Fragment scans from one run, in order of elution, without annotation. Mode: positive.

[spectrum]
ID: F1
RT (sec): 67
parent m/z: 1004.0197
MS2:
[943.980,1.000]
[790.413,0.320]
[486.496,0.279]
[769.698,0.203]
[946.001,0.198]
[856.993,0.193]
[944.976,0.183]
[922.023,0.178]
[636.005,0.162]
[830.711,0.162]
[716.166,0.127]
[946.435,0.107]
[642.915,0.086]
[951.288,0.081]

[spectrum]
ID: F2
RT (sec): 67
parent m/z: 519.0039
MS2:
[498.496,1.000]
[451.487,0.386]
[388.342,0.285]
[410.400,0.271]
[498.991,0.271]
[386.477,0.266]
[395.485,0.266]
[480.574,0.266]
[503.212,0.266]
[396.922,0.256]
[452.515,0.251]
[442.995,0.246]
[349.403,0.237]
[516.514,0.237]

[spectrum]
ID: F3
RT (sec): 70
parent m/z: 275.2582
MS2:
[234.950,1.000]
[130.999,0.565]
[152.955,0.475]
[180.956,0.467]
[230.927,0.459]
[134.824,0.434]
[200.946,0.426]
[163.934,0.410]
[229.069,0.410]
[260.951,0.402]
[198.919,0.394]
[154.927,0.385]
[212.916,0.385]
[230.251,0.369]

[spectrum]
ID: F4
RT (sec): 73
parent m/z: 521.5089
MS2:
[451.488,1.000]
[451.483,0.882]
[417.380,0.742]
[436.892,0.677]
[255.187,0.656]
[442.479,0.634]
[386.478,0.613]
[424.492,0.602]
[480.478,0.602]
[498.595,0.602]
[507.499,0.602]
[424.988,0.570]
[498.990,0.570]
[241.025,0.559]

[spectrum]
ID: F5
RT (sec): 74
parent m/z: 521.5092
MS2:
[498.480,1.000]
[451.496,0.848]
[510.025,0.562]
[480.478,0.518]
[442.465,0.500]
[445.959,0.500]
[516.468,0.500]
[131.004,0.473]
[331.846,0.473]
[507.500,0.473]
[310.915,0.420]
[426.277,0.420]
[431.243,0.420]
[451.983,0.420]

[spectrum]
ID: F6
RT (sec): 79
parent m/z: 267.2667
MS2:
[131.003,1.000]
[216.938,0.600]
[174.071,0.578]
[246.930,0.578]
[170.965,0.544]
[209.963,0.544]
[219.941,0.500]
[98.985,0.489]
[218.961,0.489]
[112.989,0.478]
[194.905,0.467]
[190.982,0.411]
[234.945,0.400]
[167.027,0.378]

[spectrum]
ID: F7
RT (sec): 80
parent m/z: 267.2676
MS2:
[149.012,1.000]
[236.947,0.612]
[131.002,0.485]
[61.065,0.425]
[210.953,0.410]
[198.927,0.396]
[119.921,0.366]
[183.024,0.358]
[138.969,0.336]
[155.107,0.328]
[161.958,0.321]
[252.955,0.321]
[218.952,0.313]
[141.023,0.306]

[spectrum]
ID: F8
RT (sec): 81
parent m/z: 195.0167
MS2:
[174.969,1.000]
[156.969,0.620]
[134.941,0.404]
[146.975,0.310]
[143.912,0.304]
[170.960,0.304]
[173.141,0.298]
[81.095,0.292]
[112.989,0.287]
[138.065,0.287]
[156.926,0.281]
[172.965,0.281]
[146.036,0.275]
[95.047,0.263]

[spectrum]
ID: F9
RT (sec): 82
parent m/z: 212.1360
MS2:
[124.974,1.000]
[142.985,0.503]
[174.981,0.470]
[133.980,0.465]
[154.954,0.339]
[103.119,0.323]
[106.964,0.323]
[179.964,0.323]
[88.955,0.301]
[115.965,0.295]
[155.936,0.284]
[145.947,0.273]
[192.947,0.273]
[120.951,0.262]

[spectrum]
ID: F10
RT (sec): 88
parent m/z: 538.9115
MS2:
[395.488,1.000]
[498.484,0.649]
[398.412,0.627]
[451.491,0.627]
[383.862,0.617]
[361.907,0.585]
[404.482,0.564]
[95.008,0.553]
[273.007,0.542]
[446.858,0.511]
[346.912,0.489]
[303.018,0.458]
[428.864,0.447]
[454.938,0.447]

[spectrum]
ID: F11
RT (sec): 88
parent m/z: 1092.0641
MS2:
[171.061,1.000]
[172.067,0.872]
[177.001,0.416]
[168.062,0.376]
[813.640,0.336]
[104.949,0.328]
[826.124,0.320]
[131.004,0.312]
[765.074,0.304]
[173.065,0.296]
[929.045,0.280]
[907.821,0.184]
[622.944,0.160]
[990.720,0.160]

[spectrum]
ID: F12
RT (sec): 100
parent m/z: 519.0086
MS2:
[498.491,1.000]
[451.483,0.597]
[424.460,0.553]
[507.465,0.518]
[321.964,0.509]
[507.506,0.509]
[404.484,0.482]
[498.452,0.482]
[353.881,0.465]
[422.000,0.456]
[388.894,0.430]
[384.946,0.421]
[442.496,0.421]
[471.923,0.404]

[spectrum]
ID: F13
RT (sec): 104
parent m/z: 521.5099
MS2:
[442.492,1.000]
[507.506,0.729]
[451.485,0.609]
[357.422,0.549]
[498.492,0.542]
[432.479,0.451]
[451.509,0.451]
[428.867,0.428]
[445.380,0.428]
[480.479,0.428]
[395.480,0.406]
[425.484,0.406]
[372.387,0.398]
[397.376,0.391]

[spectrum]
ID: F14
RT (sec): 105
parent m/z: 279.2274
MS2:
[116.932,1.000]
[267.901,0.652]
[201.917,0.598]
[187.913,0.543]
[234.955,0.543]
[107.087,0.533]
[219.917,0.533]
[274.995,0.522]
[115.015,0.489]
[134.942,0.467]
[183.918,0.457]
[235.950,0.457]
[155.023,0.446]
[235.797,0.446]

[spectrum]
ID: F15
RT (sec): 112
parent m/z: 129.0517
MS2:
[49.325,1.000]
[116.953,0.875]

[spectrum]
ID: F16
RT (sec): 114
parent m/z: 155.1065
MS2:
[133.978,1.000]
[97.957,0.872]
[142.984,0.814]
[124.972,0.686]
[134.942,0.614]
[152.950,0.536]
[125.007,0.379]
[152.969,0.371]
[97.972,0.364]
[117.927,0.364]
[100.952,0.343]
[115.970,0.343]
[120.940,0.343]
[125.038,0.329]

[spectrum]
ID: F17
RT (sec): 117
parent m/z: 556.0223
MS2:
[388.893,1.000]
[462.931,0.926]
[457.543,0.639]
[445.867,0.621]
[148.945,0.556]
[527.008,0.546]
[149.013,0.463]
[515.303,0.454]
[433.982,0.444]
[391.004,0.435]
[487.273,0.435]
[480.478,0.407]
[526.499,0.407]
[136.005,0.389]

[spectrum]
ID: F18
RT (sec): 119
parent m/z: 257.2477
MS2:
[198.921,1.000]
[131.001,0.697]
[109.101,0.616]
[138.962,0.576]
[234.940,0.545]
[183.912,0.535]
[212.925,0.525]
[135.113,0.515]
[204.941,0.515]
[253.946,0.505]
[184.991,0.495]
[200.924,0.485]
[149.010,0.475]
[167.024,0.465]

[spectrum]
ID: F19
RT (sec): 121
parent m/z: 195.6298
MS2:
[174.970,1.000]
[138.964,0.375]
[152.958,0.279]
[116.930,0.274]
[162.945,0.194]
[177.974,0.194]
[138.065,0.190]
[114.872,0.186]
[134.998,0.181]
[140.997,0.181]
[167.024,0.181]
[134.940,0.173]
[156.967,0.173]
[130.007,0.160]

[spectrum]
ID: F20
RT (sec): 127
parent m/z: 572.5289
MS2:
[526.505,1.000]
[527.001,0.389]
[475.829,0.362]
[483.823,0.297]
[130.999,0.286]
[480.997,0.286]
[460.841,0.265]
[500.791,0.265]
[507.486,0.265]
[410.379,0.260]
[404.866,0.249]
[527.507,0.249]
[507.517,0.243]
[535.765,0.243]

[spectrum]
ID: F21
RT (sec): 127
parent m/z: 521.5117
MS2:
[507.500,1.000]
[442.489,0.852]
[395.478,0.766]
[498.493,0.500]
[423.792,0.484]
[429.840,0.484]
[424.492,0.469]
[498.653,0.445]
[422.830,0.383]
[443.485,0.383]
[516.491,0.383]
[400.062,0.375]
[489.492,0.344]
[401.149,0.328]

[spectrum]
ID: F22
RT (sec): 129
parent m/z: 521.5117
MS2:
[451.491,1.000]
[507.499,0.736]
[498.490,0.690]
[435.878,0.488]
[442.488,0.481]
[431.172,0.403]
[498.999,0.388]
[501.766,0.388]
[378.391,0.357]
[442.957,0.357]
[391.448,0.349]
[461.384,0.349]
[480.486,0.341]
[365.313,0.333]

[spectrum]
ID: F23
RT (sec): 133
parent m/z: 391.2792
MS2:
[149.024,1.000]
[292.905,0.569]
[318.906,0.549]
[160.126,0.520]
[336.869,0.510]
[331.218,0.500]
[293.964,0.480]
[197.935,0.431]
[259.934,0.431]
[354.881,0.422]
[121.030,0.412]
[318.831,0.402]
[247.979,0.382]
[292.864,0.382]

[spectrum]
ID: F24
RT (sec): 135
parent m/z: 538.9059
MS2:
[395.488,1.000]
[446.860,0.735]
[401.423,0.726]
[450.072,0.569]
[480.504,0.539]
[507.499,0.520]
[399.875,0.490]
[427.156,0.490]
[479.149,0.490]
[368.876,0.471]
[399.998,0.461]
[459.800,0.451]
[383.874,0.431]
[373.336,0.412]

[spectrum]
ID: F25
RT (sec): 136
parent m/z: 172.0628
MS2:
[138.952,1.000]
[152.953,0.773]
[134.941,0.753]
[89.954,0.416]
[129.058,0.377]
[133.985,0.377]
[169.012,0.338]
[102.090,0.331]
[134.979,0.312]
[156.966,0.305]
[116.933,0.266]
[116.973,0.247]
[118.926,0.240]
[112.086,0.234]

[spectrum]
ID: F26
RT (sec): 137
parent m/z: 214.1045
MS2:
[142.986,1.000]
[115.967,0.906]
[156.960,0.672]
[152.951,0.641]
[134.015,0.555]
[122.972,0.516]
[104.963,0.477]
[131.985,0.477]
[172.973,0.477]
[69.989,0.461]
[201.960,0.461]
[131.002,0.438]
[133.978,0.438]
[134.068,0.422]

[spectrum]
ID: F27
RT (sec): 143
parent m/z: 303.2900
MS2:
[151.012,1.000]
[263.903,0.868]
[227.893,0.528]
[231.931,0.528]
[142.019,0.519]
[209.056,0.509]
[274.913,0.509]
[276.154,0.500]
[134.946,0.490]
[229.952,0.490]
[229.030,0.481]
[161.038,0.453]
[209.871,0.415]
[216.916,0.415]

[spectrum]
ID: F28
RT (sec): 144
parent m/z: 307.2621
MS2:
[198.936,1.000]
[234.949,0.756]
[155.013,0.574]
[264.906,0.496]
[135.025,0.478]
[134.946,0.469]
[172.072,0.461]
[260.909,0.452]
[284.899,0.452]
[216.940,0.435]
[133.966,0.426]
[131.004,0.400]
[154.194,0.400]
[247.086,0.391]

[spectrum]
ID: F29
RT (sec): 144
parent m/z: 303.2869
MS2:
[263.900,1.000]
[283.846,0.541]
[221.931,0.508]
[250.931,0.492]
[149.011,0.443]
[212.921,0.443]
[209.062,0.402]
[177.939,0.394]
[227.884,0.385]
[248.941,0.369]
[130.999,0.361]
[216.981,0.344]
[234.957,0.344]
[246.933,0.344]

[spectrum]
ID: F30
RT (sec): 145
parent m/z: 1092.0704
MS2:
[171.060,1.000]
[177.009,0.246]
[895.566,0.224]
[827.124,0.196]
[900.757,0.196]
[172.033,0.184]
[172.067,0.179]
[872.620,0.145]
[1013.063,0.145]
[170.017,0.140]
[634.815,0.140]
[943.975,0.129]
[966.467,0.089]

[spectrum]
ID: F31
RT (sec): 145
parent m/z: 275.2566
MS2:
[131.001,1.000]
[167.019,0.524]
[173.950,0.508]
[134.943,0.500]
[185.925,0.452]
[234.953,0.452]
[196.934,0.444]
[69.887,0.436]
[155.000,0.427]
[217.042,0.411]
[216.963,0.387]
[159.040,0.363]
[205.009,0.363]
[252.964,0.355]

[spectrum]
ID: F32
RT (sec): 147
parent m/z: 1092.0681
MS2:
[171.064,1.000]
[170.027,0.375]
[720.189,0.375]
[556.654,0.285]
[177.001,0.278]
[544.687,0.278]
[172.061,0.215]
[995.257,0.208]
[195.013,0.194]
[131.104,0.167]
[943.981,0.160]
[888.247,0.118]
[967.815,0.118]
[816.644,0.097]

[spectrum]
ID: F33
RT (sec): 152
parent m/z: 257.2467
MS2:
[234.938,1.000]
[131.002,0.846]
[168.925,0.738]
[149.009,0.531]
[174.983,0.461]
[176.917,0.438]
[154.966,0.431]
[138.968,0.423]
[212.921,0.415]
[199.924,0.408]
[218.931,0.408]
[126.956,0.400]
[200.921,0.400]
[218.886,0.400]

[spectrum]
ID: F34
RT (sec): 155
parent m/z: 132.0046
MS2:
[116.932,1.000]
[112.244,0.214]

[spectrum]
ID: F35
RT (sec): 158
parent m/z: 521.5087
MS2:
[382.306,1.000]
[377.970,0.968]
[377.073,0.919]
[338.993,0.887]
[135.115,0.855]
[395.480,0.855]
[399.962,0.855]
[395.207,0.839]
[416.848,0.807]
[313.216,0.791]
[404.488,0.758]
[453.946,0.693]
[478.849,0.677]
[392.913,0.629]

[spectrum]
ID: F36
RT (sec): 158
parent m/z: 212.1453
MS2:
[142.983,1.000]
[124.973,0.665]
[149.037,0.461]
[172.968,0.455]
[180.162,0.455]
[106.962,0.448]
[173.950,0.420]
[133.976,0.399]
[113.942,0.392]
[168.922,0.392]
[115.977,0.378]
[170.960,0.322]
[120.951,0.308]
[152.982,0.308]

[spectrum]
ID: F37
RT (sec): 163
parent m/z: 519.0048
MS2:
[451.491,1.000]
[442.502,0.759]
[442.476,0.660]
[433.481,0.638]
[395.482,0.624]
[480.480,0.482]
[424.488,0.475]
[451.990,0.461]
[329.943,0.426]
[350.950,0.426]
[499.017,0.426]
[146.934,0.390]
[429.300,0.369]
[384.853,0.362]

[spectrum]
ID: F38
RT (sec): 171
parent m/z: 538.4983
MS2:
[507.497,1.000]
[498.487,0.658]
[446.868,0.519]
[480.485,0.380]
[507.993,0.226]
[451.492,0.222]
[322.900,0.207]
[450.512,0.203]
[521.153,0.203]
[424.484,0.192]
[489.479,0.188]
[450.309,0.184]
[433.490,0.180]
[368.865,0.177]

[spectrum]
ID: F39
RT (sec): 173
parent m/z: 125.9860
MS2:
[116.930,1.000]
[115.256,0.194]
[104.908,0.170]

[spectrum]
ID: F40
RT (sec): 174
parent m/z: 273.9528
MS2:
[234.946,1.000]
[130.999,0.882]
[217.990,0.598]
[224.898,0.559]
[144.001,0.529]
[181.111,0.510]
[112.993,0.490]
[240.991,0.490]
[154.054,0.471]
[216.960,0.471]
[193.951,0.461]
[183.019,0.441]
[134.942,0.422]
[221.925,0.422]

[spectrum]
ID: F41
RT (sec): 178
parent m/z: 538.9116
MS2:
[395.485,1.000]
[424.475,0.551]
[428.859,0.515]
[404.486,0.431]
[415.079,0.431]
[395.982,0.395]
[168.981,0.365]
[247.112,0.365]
[364.417,0.341]
[399.362,0.341]
[410.836,0.329]
[451.490,0.311]
[358.962,0.299]
[370.919,0.293]

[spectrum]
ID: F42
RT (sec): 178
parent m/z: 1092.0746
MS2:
[171.062,1.000]
[77.069,0.191]
[851.163,0.187]
[169.046,0.176]
[874.897,0.176]
[944.979,0.160]
[854.212,0.149]
[327.091,0.126]
[943.995,0.107]
[949.104,0.107]
[966.654,0.099]
[1048.955,0.061]
[508.154,0.050]

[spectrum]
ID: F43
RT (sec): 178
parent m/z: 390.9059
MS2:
[149.026,1.000]
[352.939,0.708]
[283.876,0.656]
[187.031,0.635]
[370.226,0.615]
[282.123,0.542]
[198.050,0.521]
[366.896,0.521]
[321.372,0.510]
[311.160,0.500]
[353.029,0.490]
[389.295,0.469]
[324.894,0.458]
[329.246,0.448]

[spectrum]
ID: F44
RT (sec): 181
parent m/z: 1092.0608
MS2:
[171.064,1.000]
[172.062,0.505]
[196.951,0.476]
[543.292,0.427]
[169.903,0.408]
[763.003,0.408]
[279.237,0.388]
[788.669,0.369]
[886.851,0.340]
[319.034,0.320]
[925.079,0.252]
[943.971,0.233]
[774.656,0.204]
[1020.612,0.194]

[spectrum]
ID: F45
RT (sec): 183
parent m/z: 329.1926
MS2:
[294.920,1.000]
[247.084,0.575]
[277.903,0.542]
[171.056,0.511]
[268.970,0.511]
[229.096,0.489]
[107.003,0.479]
[217.896,0.479]
[177.033,0.468]
[281.896,0.468]
[194.908,0.458]
[276.896,0.458]
[137.006,0.447]
[208.984,0.447]

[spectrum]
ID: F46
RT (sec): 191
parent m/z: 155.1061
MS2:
[124.990,1.000]
[97.959,0.894]
[142.986,0.849]
[115.970,0.803]
[124.970,0.803]
[133.978,0.803]
[118.079,0.758]
[116.938,0.727]
[122.954,0.697]
[152.951,0.651]
[134.939,0.485]
[136.941,0.303]
[143.074,0.212]

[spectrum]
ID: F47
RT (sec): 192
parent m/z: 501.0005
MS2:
[352.864,1.000]
[394.373,1.000]
[344.951,0.828]
[367.693,0.797]
[451.483,0.797]
[346.934,0.766]
[404.426,0.766]
[175.098,0.656]
[388.243,0.656]
[399.397,0.656]
[408.958,0.656]
[407.948,0.562]
[413.255,0.547]
[499.288,0.547]

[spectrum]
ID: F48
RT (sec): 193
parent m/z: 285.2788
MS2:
[130.999,1.000]
[253.914,0.670]
[151.972,0.608]
[278.945,0.598]
[134.940,0.516]
[155.067,0.516]
[182.935,0.454]
[202.976,0.454]
[197.043,0.433]
[220.883,0.433]
[103.077,0.423]
[153.011,0.412]
[168.924,0.412]
[195.912,0.412]

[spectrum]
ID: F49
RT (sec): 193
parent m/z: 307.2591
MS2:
[234.956,1.000]
[232.970,0.474]
[111.015,0.440]
[156.973,0.440]
[228.902,0.422]
[247.916,0.414]
[252.955,0.414]
[175.064,0.405]
[263.906,0.405]
[224.892,0.396]
[198.930,0.388]
[224.949,0.379]
[229.075,0.379]
[124.015,0.362]

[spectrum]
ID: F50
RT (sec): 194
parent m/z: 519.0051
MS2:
[442.492,1.000]
[507.495,0.993]
[498.485,0.713]
[395.472,0.574]
[404.986,0.456]
[460.483,0.441]
[447.844,0.434]
[498.988,0.412]
[333.911,0.390]
[507.994,0.382]
[513.517,0.382]
[349.983,0.368]
[223.044,0.346]
[325.224,0.338]

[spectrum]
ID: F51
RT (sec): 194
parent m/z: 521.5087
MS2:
[395.481,1.000]
[442.483,0.960]
[507.493,0.864]
[480.476,0.769]
[498.493,0.763]
[451.495,0.452]
[434.061,0.373]
[424.431,0.356]
[368.972,0.339]
[404.482,0.339]
[486.865,0.328]
[401.890,0.322]
[307.184,0.305]
[378.051,0.294]

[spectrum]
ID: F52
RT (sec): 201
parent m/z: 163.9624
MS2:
[142.985,1.000]
[124.974,0.673]
[117.001,0.612]
[133.017,0.571]
[116.966,0.521]
[97.955,0.510]
[136.992,0.500]
[156.047,0.500]
[133.973,0.490]
[140.030,0.479]
[134.977,0.459]
[115.977,0.449]
[125.988,0.449]
[100.990,0.439]

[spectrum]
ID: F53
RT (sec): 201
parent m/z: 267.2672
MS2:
[131.003,1.000]
[206.988,0.639]
[136.944,0.546]
[125.045,0.505]
[210.924,0.505]
[138.959,0.495]
[115.147,0.485]
[234.943,0.485]
[133.066,0.464]
[258.179,0.464]
[201.951,0.454]
[144.998,0.443]
[115.053,0.433]
[249.940,0.433]

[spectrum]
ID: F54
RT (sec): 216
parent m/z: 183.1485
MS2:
[142.985,1.000]
[124.972,0.858]
[104.955,0.700]
[88.955,0.458]
[134.942,0.442]
[163.959,0.425]
[152.824,0.417]
[97.968,0.408]
[150.920,0.400]
[176.988,0.367]
[138.959,0.358]
[140.957,0.350]
[156.969,0.350]
[116.977,0.342]

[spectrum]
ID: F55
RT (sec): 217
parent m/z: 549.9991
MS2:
[526.510,1.000]
[519.004,0.670]
[448.083,0.660]
[510.483,0.585]
[528.007,0.585]
[528.507,0.547]
[499.497,0.528]
[131.018,0.509]
[457.292,0.500]
[480.469,0.500]
[508.005,0.490]
[79.968,0.462]
[149.008,0.462]
[502.555,0.453]

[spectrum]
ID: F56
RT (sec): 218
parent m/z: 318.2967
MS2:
[256.258,1.000]
[234.861,0.576]
[230.924,0.415]
[160.083,0.390]
[261.930,0.390]
[150.056,0.381]
[212.159,0.381]
[293.923,0.381]
[134.942,0.373]
[174.896,0.373]
[230.897,0.365]
[224.892,0.356]
[251.912,0.356]
[102.088,0.347]

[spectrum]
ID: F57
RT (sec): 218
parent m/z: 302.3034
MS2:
[263.898,1.000]
[210.982,0.745]
[190.902,0.622]
[181.038,0.567]
[116.932,0.556]
[158.930,0.544]
[230.927,0.544]
[217.899,0.522]
[302.305,0.500]
[294.899,0.489]
[174.983,0.478]
[239.930,0.478]
[251.013,0.467]
[281.919,0.467]

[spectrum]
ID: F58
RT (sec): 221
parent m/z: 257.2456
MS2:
[200.944,1.000]
[236.945,0.874]
[170.962,0.602]
[207.936,0.592]
[252.945,0.592]
[223.085,0.583]
[234.936,0.534]
[227.113,0.505]
[135.979,0.476]
[194.919,0.456]
[98.972,0.447]
[194.999,0.427]
[114.957,0.417]
[138.098,0.417]

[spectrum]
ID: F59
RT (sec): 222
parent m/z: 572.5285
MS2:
[526.503,1.000]
[190.123,0.339]
[167.022,0.321]
[527.006,0.303]
[112.991,0.291]
[385.087,0.285]
[493.837,0.285]
[175.112,0.279]
[164.995,0.267]
[360.309,0.260]
[461.222,0.255]
[546.965,0.255]
[526.210,0.230]
[274.116,0.224]

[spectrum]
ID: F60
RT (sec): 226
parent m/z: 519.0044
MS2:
[451.490,1.000]
[442.486,0.767]
[498.489,0.444]
[451.993,0.333]
[360.871,0.328]
[402.456,0.328]
[507.503,0.328]
[462.136,0.289]
[373.909,0.283]
[378.156,0.283]
[480.993,0.283]
[421.343,0.261]
[424.972,0.261]
[378.848,0.250]

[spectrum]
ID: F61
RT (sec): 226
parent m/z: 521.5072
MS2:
[451.484,1.000]
[442.495,0.735]
[395.484,0.723]
[507.490,0.716]
[480.470,0.542]
[470.451,0.452]
[508.548,0.400]
[447.848,0.387]
[498.559,0.381]
[95.012,0.374]
[418.388,0.374]
[358.985,0.342]
[419.825,0.342]
[498.484,0.342]

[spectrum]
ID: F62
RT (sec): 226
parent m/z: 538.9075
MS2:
[395.481,1.000]
[446.861,0.327]
[346.933,0.296]
[395.979,0.278]
[386.470,0.242]
[451.488,0.238]
[421.032,0.233]
[443.477,0.233]
[396.485,0.229]
[188.000,0.220]
[442.476,0.220]
[444.273,0.220]
[421.171,0.206]
[499.470,0.206]

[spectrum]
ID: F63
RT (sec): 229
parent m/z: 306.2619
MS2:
[244.227,1.000]
[234.953,0.596]
[232.969,0.532]
[190.974,0.504]
[227.883,0.504]
[114.015,0.495]
[112.027,0.486]
[146.118,0.486]
[123.047,0.477]
[200.200,0.477]
[237.879,0.449]
[187.028,0.440]
[236.950,0.413]
[236.901,0.404]

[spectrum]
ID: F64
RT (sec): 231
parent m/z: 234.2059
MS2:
[186.185,1.000]
[198.931,0.704]
[134.944,0.480]
[118.092,0.265]
[200.927,0.265]
[178.933,0.251]
[183.905,0.242]
[216.940,0.242]
[131.002,0.238]
[152.950,0.238]
[132.003,0.229]
[108.960,0.224]
[218.933,0.224]
[112.993,0.220]

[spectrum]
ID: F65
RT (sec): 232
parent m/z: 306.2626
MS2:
[200.201,1.000]
[146.116,0.531]
[132.100,0.390]
[244.227,0.365]
[234.950,0.336]
[240.080,0.266]
[244.915,0.220]
[121.012,0.212]
[234.885,0.212]
[294.134,0.199]
[122.994,0.195]
[153.876,0.187]
[104.996,0.183]
[220.080,0.174]

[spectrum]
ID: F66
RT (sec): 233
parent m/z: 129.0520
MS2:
[115.998,1.000]
[124.661,0.849]
[118.949,0.698]
[93.662,0.113]

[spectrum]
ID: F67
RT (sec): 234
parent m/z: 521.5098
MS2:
[507.495,1.000]
[451.488,0.852]
[442.484,0.448]
[451.990,0.417]
[498.496,0.404]
[395.483,0.390]
[508.002,0.354]
[442.516,0.309]
[424.480,0.305]
[480.564,0.282]
[385.836,0.247]
[426.465,0.242]
[491.249,0.238]
[498.066,0.238]

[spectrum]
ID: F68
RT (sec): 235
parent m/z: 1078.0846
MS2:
[157.084,1.000]
[153.052,0.484]
[115.034,0.418]
[158.084,0.361]
[157.047,0.328]
[945.007,0.320]
[160.085,0.303]
[738.791,0.295]
[581.165,0.279]
[944.010,0.271]
[951.868,0.262]
[842.588,0.246]
[943.858,0.213]
[960.515,0.213]

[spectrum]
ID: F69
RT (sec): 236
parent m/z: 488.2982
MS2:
[428.852,1.000]
[237.998,0.767]
[309.919,0.712]
[257.917,0.699]
[313.219,0.699]
[367.033,0.685]
[413.282,0.685]
[115.036,0.671]
[248.956,0.671]
[372.824,0.671]
[191.100,0.658]
[281.895,0.658]
[268.983,0.644]
[381.348,0.644]

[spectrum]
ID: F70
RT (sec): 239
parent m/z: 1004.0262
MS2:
[943.983,1.000]
[482.869,0.496]
[771.126,0.442]
[734.834,0.425]
[944.963,0.416]
[945.001,0.389]
[948.747,0.389]
[736.711,0.372]
[802.191,0.372]
[946.072,0.292]
[765.706,0.283]
[767.975,0.283]
[826.129,0.283]
[363.983,0.265]

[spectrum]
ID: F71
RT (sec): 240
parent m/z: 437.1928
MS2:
[437.189,1.000]
[295.192,0.613]
[292.907,0.407]
[319.012,0.347]
[336.890,0.347]
[313.258,0.327]
[352.939,0.313]
[309.177,0.307]
[383.831,0.307]
[263.108,0.300]
[286.940,0.300]
[216.972,0.280]
[396.872,0.280]
[324.923,0.273]

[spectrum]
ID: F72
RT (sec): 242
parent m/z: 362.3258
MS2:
[300.287,1.000]
[256.264,0.427]
[134.102,0.407]
[260.918,0.407]
[131.006,0.359]
[300.923,0.359]
[52.917,0.352]
[313.201,0.324]
[339.894,0.324]
[278.918,0.303]
[362.326,0.297]
[245.027,0.283]
[257.281,0.283]
[149.027,0.276]

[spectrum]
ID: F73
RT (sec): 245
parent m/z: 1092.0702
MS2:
[171.062,1.000]
[979.103,0.530]
[172.064,0.523]
[972.046,0.386]
[599.718,0.333]
[776.826,0.326]
[643.751,0.318]
[816.263,0.303]
[786.200,0.250]
[170.022,0.242]
[927.802,0.242]
[944.024,0.242]
[982.598,0.212]
[134.995,0.182]

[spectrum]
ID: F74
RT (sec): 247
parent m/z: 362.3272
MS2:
[300.288,1.000]
[191.064,0.467]
[250.934,0.445]
[204.949,0.401]
[300.872,0.394]
[244.993,0.372]
[164.079,0.365]
[183.934,0.350]
[146.120,0.336]
[149.012,0.336]
[238.247,0.321]
[298.341,0.321]
[253.081,0.307]
[190.141,0.299]

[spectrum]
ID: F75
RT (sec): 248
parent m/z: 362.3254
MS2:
[300.288,1.000]
[146.115,0.448]
[338.906,0.412]
[331.212,0.403]
[309.132,0.303]
[205.959,0.285]
[212.922,0.271]
[299.886,0.267]
[134.947,0.258]
[333.247,0.240]
[276.849,0.235]
[264.901,0.231]
[280.998,0.231]
[362.329,0.231]

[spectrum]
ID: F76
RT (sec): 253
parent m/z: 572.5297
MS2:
[526.503,1.000]
[535.503,0.480]
[527.497,0.364]
[355.893,0.341]
[481.367,0.324]
[135.000,0.289]
[437.199,0.277]
[547.015,0.272]
[527.008,0.266]
[482.914,0.260]
[483.504,0.254]
[506.800,0.237]
[517.848,0.231]
[502.791,0.225]

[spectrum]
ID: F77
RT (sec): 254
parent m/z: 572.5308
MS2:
[526.508,1.000]
[296.256,0.241]
[124.079,0.228]
[528.996,0.201]
[149.014,0.197]
[102.070,0.187]
[302.835,0.177]
[393.303,0.173]
[478.848,0.173]
[527.008,0.173]
[501.307,0.167]
[498.488,0.160]
[406.400,0.156]
[437.190,0.153]

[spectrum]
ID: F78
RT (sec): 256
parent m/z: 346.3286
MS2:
[284.296,1.000]
[212.000,0.455]
[132.102,0.447]
[303.195,0.447]
[86.038,0.394]
[170.959,0.394]
[306.372,0.386]
[257.173,0.379]
[144.969,0.364]
[283.106,0.333]
[205.896,0.326]
[292.867,0.318]
[317.188,0.318]
[212.919,0.311]

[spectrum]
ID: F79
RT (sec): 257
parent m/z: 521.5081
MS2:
[507.507,1.000]
[498.498,0.891]
[395.478,0.759]
[480.481,0.737]
[519.272,0.635]
[442.479,0.584]
[424.484,0.518]
[449.288,0.489]
[451.486,0.474]
[453.493,0.453]
[482.490,0.445]
[124.080,0.409]
[395.991,0.409]
[489.505,0.394]

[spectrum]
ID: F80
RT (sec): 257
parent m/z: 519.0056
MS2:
[507.499,1.000]
[451.485,0.970]
[442.480,0.705]
[480.490,0.614]
[498.493,0.572]
[499.474,0.524]
[424.475,0.458]
[486.855,0.416]
[415.861,0.361]
[437.794,0.361]
[451.994,0.349]
[431.516,0.325]
[269.953,0.295]
[377.452,0.283]

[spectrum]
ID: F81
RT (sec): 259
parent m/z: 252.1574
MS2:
[234.952,1.000]
[216.937,0.502]
[198.930,0.338]
[235.943,0.289]
[63.072,0.232]
[134.997,0.224]
[217.078,0.221]
[189.947,0.205]
[186.930,0.202]
[217.943,0.198]
[122.094,0.194]
[105.053,0.190]
[187.028,0.190]
[191.026,0.190]

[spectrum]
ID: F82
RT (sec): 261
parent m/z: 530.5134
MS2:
[437.196,1.000]
[378.887,0.452]
[507.513,0.452]
[442.995,0.444]
[397.373,0.437]
[468.150,0.430]
[509.989,0.407]
[519.005,0.407]
[425.005,0.393]
[528.347,0.370]
[155.097,0.363]
[398.853,0.355]
[395.998,0.348]
[464.521,0.341]

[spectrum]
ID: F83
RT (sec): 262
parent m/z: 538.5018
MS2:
[507.497,1.000]
[451.490,0.615]
[498.490,0.512]
[395.484,0.494]
[442.480,0.483]
[480.484,0.466]
[498.986,0.391]
[177.110,0.374]
[508.023,0.351]
[311.905,0.328]
[446.864,0.316]
[499.999,0.316]
[489.494,0.310]
[508.916,0.310]

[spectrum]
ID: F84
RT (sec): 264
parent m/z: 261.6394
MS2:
[236.951,1.000]
[174.951,0.529]
[244.936,0.529]
[241.958,0.519]
[163.005,0.510]
[134.942,0.490]
[92.064,0.481]
[152.006,0.471]
[157.000,0.461]
[216.934,0.442]
[152.955,0.433]
[222.135,0.423]
[237.934,0.414]
[176.980,0.394]

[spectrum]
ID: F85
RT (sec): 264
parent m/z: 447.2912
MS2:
[447.289,1.000]
[279.018,0.160]
[159.116,0.146]
[310.911,0.144]
[206.162,0.141]
[177.817,0.130]
[376.903,0.127]
[211.141,0.125]
[358.890,0.125]
[160.073,0.122]
[227.128,0.122]
[219.054,0.119]
[241.194,0.119]
[311.181,0.119]

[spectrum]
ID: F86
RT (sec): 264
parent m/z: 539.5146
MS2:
[498.492,1.000]
[442.487,0.693]
[451.490,0.628]
[480.479,0.506]
[507.501,0.403]
[428.846,0.329]
[500.511,0.303]
[464.876,0.290]
[499.002,0.281]
[465.875,0.268]
[508.010,0.260]
[498.661,0.251]
[296.263,0.247]
[509.108,0.242]

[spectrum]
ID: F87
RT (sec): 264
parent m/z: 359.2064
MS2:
[256.264,1.000]
[300.288,0.723]
[230.984,0.521]
[109.107,0.496]
[254.920,0.479]
[164.979,0.462]
[229.117,0.462]
[264.203,0.462]
[326.965,0.454]
[221.099,0.412]
[295.921,0.403]
[300.327,0.403]
[311.213,0.395]
[338.908,0.395]

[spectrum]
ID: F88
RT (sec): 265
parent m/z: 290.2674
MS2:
[228.233,1.000]
[198.928,0.466]
[290.266,0.370]
[204.956,0.279]
[134.944,0.269]
[95.086,0.255]
[212.919,0.255]
[240.154,0.250]
[144.957,0.245]
[225.035,0.236]
[140.030,0.231]
[176.930,0.226]
[269.920,0.221]
[168.924,0.216]

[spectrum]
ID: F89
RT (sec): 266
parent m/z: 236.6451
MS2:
[149.009,1.000]
[234.951,0.961]
[213.933,0.657]
[130.998,0.647]
[200.926,0.588]
[143.050,0.559]
[180.100,0.520]
[200.949,0.520]
[161.958,0.510]
[198.974,0.480]
[212.958,0.480]
[97.996,0.461]
[141.051,0.461]
[145.021,0.461]

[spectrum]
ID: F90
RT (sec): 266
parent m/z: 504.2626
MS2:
[504.261,1.000]
[337.986,0.641]
[311.128,0.598]
[301.141,0.565]
[332.875,0.565]
[362.888,0.554]
[328.860,0.522]
[430.318,0.511]
[270.911,0.500]
[422.940,0.489]
[200.918,0.478]
[330.879,0.478]
[341.245,0.478]
[346.874,0.478]

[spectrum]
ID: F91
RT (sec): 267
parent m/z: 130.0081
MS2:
[116.928,1.000]
[113.966,0.589]
[118.752,0.433]
[82.160,0.344]
[117.207,0.133]

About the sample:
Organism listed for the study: Bryozoan and Tunicates
Acquired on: maXis
Preparation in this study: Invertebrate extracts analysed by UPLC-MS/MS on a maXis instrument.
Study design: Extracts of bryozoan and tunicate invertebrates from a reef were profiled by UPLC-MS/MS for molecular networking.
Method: UPLC-MS/MS, maXis
Material: invertebrate extract (bryozoan or tunicate)
Dataset: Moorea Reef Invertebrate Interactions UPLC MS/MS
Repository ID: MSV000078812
